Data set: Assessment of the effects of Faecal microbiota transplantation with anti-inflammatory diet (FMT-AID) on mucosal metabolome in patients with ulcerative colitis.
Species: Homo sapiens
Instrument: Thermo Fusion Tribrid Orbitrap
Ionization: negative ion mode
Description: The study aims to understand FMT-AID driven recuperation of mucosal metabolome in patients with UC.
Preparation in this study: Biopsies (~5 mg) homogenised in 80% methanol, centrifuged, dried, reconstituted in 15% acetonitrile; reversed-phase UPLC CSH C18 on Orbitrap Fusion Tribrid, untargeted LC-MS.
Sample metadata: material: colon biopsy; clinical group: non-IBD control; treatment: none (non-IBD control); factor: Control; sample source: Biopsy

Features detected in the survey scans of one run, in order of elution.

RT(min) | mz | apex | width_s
0.17 | 385.874 | 6.5e3 | 19
0.17 | 177.056 | 4.5e3 | 9
0.20 | 257.857 | 1.1e4 | 21
0.20 | 112.987 | 7.7e3 | 16
0.20 | 155.071 | 6.6e3 | 23
0.23 | 357.873 | 8.6e3 | 19
0.23 | 396.891 | 7.8e3 | 18
0.23 | 193.927 | 6.7e3 | 19
0.23 | 95.025 | 6.5e3 | 25
0.23 | 157.931 | 5.0e3 | 19
0.26 | 119.907 | 2.1e4 | 19
0.26 | 143.935 | 1.6e4 | 19
0.26 | 130.936 | 1.2e4 | 25
0.26 | 101.941 | 9.7e3 | 7
0.26 | 387.834 | 8.5e3 | 14
0.26 | 184.890 | 7.4e3 | 23
0.26 | 150.934 | 7.3e3 | 18
0.26 | 171.947 | 6.0e3 | 14
0.29 | 146.923 | 9.7e4 | 14
0.29 | 129.936 | 9.4e4 | 19
0.29 | 163.897 | 3.2e4 | 16
0.29 | 174.926 | 1.7e4 | 21
0.29 | 116.942 | 1.2e4 | 16
0.29 | 165.894 | 1.2e4 | 16
0.29 | 324.859 | 1.0e4 | 18
0.29 | 152.925 | 9.9e3 | 19
0.29 | 200.881 | 7.3e3 | 25
0.29 | 171.932 | 7.2e3 | 16
0.29 | 108.935 | 6.9e3 | 16
0.29 | 283.929 | 6.4e3 | 12
0.29 | 139.040 | 5.8e3 | 18
0.29 | 211.908 | 4.7e3 | 12
0.32 | 99.926 | 4.9e4 | 21
0.32 | 184.916 | 4.7e4 | 23
0.32 | 116.926 | 1.2e4 | 18
0.32 | 136.892 | 1.0e4 | 19
0.32 | 259.856 | 7.3e3 | 16
0.32 | 182.900 | 7.2e3 | 16
0.32 | 301.918 | 6.5e3 | 9
0.32 | 314.874 | 6.4e3 | 16
